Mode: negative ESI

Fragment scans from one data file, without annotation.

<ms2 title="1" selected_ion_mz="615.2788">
<moz>87.0069 97.0644 112.9842 113.0614 209.0714 219.1499 348.1988 348.2153 349.2099 615.2812</moz>
<relInt>4 3 4 3 7 5 6 5 3 100</relInt>
</ms2>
